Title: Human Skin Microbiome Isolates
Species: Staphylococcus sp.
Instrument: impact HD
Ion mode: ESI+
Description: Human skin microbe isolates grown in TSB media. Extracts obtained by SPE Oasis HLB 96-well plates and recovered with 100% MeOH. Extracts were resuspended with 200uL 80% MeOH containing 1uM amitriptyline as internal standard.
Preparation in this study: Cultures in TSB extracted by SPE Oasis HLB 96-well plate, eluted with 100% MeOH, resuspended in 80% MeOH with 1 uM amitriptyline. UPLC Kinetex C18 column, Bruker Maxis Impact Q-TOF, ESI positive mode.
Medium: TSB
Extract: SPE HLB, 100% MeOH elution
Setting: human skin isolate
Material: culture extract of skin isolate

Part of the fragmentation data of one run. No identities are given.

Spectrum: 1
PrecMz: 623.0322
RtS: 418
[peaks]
289.932=8
290.916=7
331.945=14
351.952=10
393.964=26
413.972=18
415.966=14
455.985=22
475.990=24
477.985=39
540.004=100
541.007=13
558.015=34
623.032=95

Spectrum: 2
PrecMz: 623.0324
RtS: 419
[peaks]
269.922=8
289.933=8
331.945=14
351.952=10
393.964=26
413.972=14
415.965=14
455.983=22
475.990=28
477.985=38
540.004=100
541.006=11
558.013=38
623.032=94

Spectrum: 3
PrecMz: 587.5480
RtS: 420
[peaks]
123.020=2
182.064=2
284.807=3
519.257=8
520.265=2
558.013=11
580.922=3
585.418=3
585.475=4
586.047=5
587.547=100

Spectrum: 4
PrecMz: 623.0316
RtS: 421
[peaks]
289.933=8
331.945=14
351.951=8
393.964=30
413.970=18
415.968=15
455.983=24
457.978=8
475.989=25
477.985=43
540.004=100
541.007=12
558.015=34
623.032=87

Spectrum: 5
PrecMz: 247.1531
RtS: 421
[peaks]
83.033=5
107.035=10
124.063=100
125.066=7
148.065=17
149.065=3
165.094=8

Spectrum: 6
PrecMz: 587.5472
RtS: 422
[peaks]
181.068=2
184.872=2
437.182=2
519.257=6
558.015=6
559.010=2
584.891=2
585.435=9
585.528=2
586.039=2
587.548=100

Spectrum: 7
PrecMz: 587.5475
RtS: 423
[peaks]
184.871=1
237.134=2
295.140=1
311.288=1
371.166=1
519.265=3
529.453=2
558.008=3
584.354=1
585.433=3
585.473=4
585.536=2
587.548=100

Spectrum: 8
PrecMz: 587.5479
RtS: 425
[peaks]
82.918=1
184.871=3
315.180=2
519.262=4
520.266=1
558.022=4
579.924=1
584.317=2
584.801=2
585.435=11
585.502=2
587.547=100

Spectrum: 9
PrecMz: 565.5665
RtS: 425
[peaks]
281.280=12
282.268=100
283.270=24
299.294=13
300.296=5
309.314=19
310.301=78
311.300=18
312.316=6
327.326=22
328.331=9
351.135=4
563.365=5
565.563=5

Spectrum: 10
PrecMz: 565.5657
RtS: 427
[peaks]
158.946=4
281.281=23
282.267=89
283.271=21
284.282=6
299.294=14
309.321=14
310.300=100
311.304=18
327.326=16
328.328=6
562.817=3
563.367=7
565.572=8

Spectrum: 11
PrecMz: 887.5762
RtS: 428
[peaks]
253.086=1
347.086=1
645.346=10
646.353=2
673.367=1
885.631=2
887.576=100

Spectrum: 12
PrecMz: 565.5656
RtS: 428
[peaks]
281.282=15
282.268=100
283.271=19
284.275=5
299.295=22
300.297=5
309.319=12
310.300=90
311.303=23
312.310=4
327.329=18
328.333=3
563.343=3
565.566=4

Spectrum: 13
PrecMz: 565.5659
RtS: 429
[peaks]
158.949=2
281.283=15
282.267=92
283.268=17
284.284=3
299.300=11
300.299=4
309.315=13
310.301=100
311.304=19
312.317=3
327.326=14
328.337=4
565.564=4

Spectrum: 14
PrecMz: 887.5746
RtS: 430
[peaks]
226.936=2
299.248=2
631.335=2
645.349=9
646.344=4
885.664=2
887.574=100

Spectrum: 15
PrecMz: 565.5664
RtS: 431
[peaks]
109.076=2
184.867=2
281.285=16
282.267=100
283.271=21
284.280=4
299.294=17
300.299=7
309.319=17
310.300=97
311.304=19
327.327=19
328.326=4
565.561=3

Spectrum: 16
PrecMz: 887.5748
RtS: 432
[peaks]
191.017=7
631.326=7
645.344=11
646.340=4
887.577=100

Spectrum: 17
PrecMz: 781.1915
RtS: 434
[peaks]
223.049=2
284.998=2
299.052=3
300.056=2
301.046=3
355.061=6
356.061=5
357.058=6
358.059=2
359.022=3
360.021=3
361.020=3
371.093=2
781.191=100

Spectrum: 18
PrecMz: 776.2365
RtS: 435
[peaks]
223.049=39
225.031=15
284.999=36
299.050=68
300.053=14
355.061=100
356.063=42
357.060=23
359.020=56
360.021=18
361.016=14
371.093=35
429.082=27
430.082=13

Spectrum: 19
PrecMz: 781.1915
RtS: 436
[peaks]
223.049=2
286.997=2
299.051=3
300.051=2
301.053=3
355.061=7
356.063=5
357.061=7
359.020=5
360.019=4
361.020=4
372.099=2
373.093=2
781.192=100

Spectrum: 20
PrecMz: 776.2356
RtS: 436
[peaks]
223.046=31
225.026=20
284.997=25
299.051=77
300.052=19
355.063=100
356.061=40
357.059=24
359.019=66
360.021=28
371.095=25
372.093=16
429.082=29
430.085=15

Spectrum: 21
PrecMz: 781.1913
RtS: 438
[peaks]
116.118=12
200.939=5
283.102=5
299.056=7
355.063=5
357.064=10
361.013=6
381.181=6
778.535=6
779.542=6
781.191=100

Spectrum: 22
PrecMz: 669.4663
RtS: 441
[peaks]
226.937=4
283.256=4
309.120=4
311.282=9
549.484=4
551.499=8
573.480=4
587.550=5
646.352=4
666.351=5
666.407=8
666.476=4
667.368=8
669.467=100

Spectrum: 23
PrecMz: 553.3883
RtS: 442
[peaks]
95.059=4
184.870=5
209.064=3
229.138=5
295.140=3
298.333=5
299.249=4
313.172=45
314.172=6
315.170=4
550.627=100
551.356=8
551.632=58
553.388=17

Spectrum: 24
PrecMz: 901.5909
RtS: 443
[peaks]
216.905=3
226.938=2
267.107=2
645.345=8
646.361=4
659.369=6
660.374=2
901.594=100

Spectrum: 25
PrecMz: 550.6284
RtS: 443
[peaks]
163.053=4
179.091=2
195.081=2
230.233=3
298.339=4
299.245=3
307.144=2
313.170=37
314.176=4
345.161=2
379.134=2
547.359=4
548.047=2
550.627=100

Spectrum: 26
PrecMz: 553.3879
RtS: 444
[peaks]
132.965=3
229.139=4
263.187=3
298.336=5
299.248=3
313.171=57
314.175=13
315.175=2
537.491=3
550.628=100
551.314=3
551.355=8
551.630=39
553.389=25

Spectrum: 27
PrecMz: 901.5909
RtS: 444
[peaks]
645.341=11
646.364=3
659.366=4
660.397=3
898.499=3
901.590=100

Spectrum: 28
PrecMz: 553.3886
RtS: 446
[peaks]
158.943=2
172.962=2
184.871=2
229.141=4
283.250=3
298.339=5
313.172=20
314.178=3
351.122=2
550.627=100
551.290=4
551.351=4
551.630=47
553.394=6

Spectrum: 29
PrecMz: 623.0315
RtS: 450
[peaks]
289.931=11
331.945=15
351.951=16
393.963=29
413.969=16
415.968=12
455.982=24
457.978=7
475.990=25
477.985=43
540.004=100
541.008=12
558.016=33
623.030=85

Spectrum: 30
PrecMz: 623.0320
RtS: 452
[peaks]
289.930=10
331.944=15
351.952=11
393.964=23
413.969=14
415.966=15
455.982=26
457.977=9
475.990=20
477.984=42
540.004=100
541.007=11
558.014=32
623.033=89
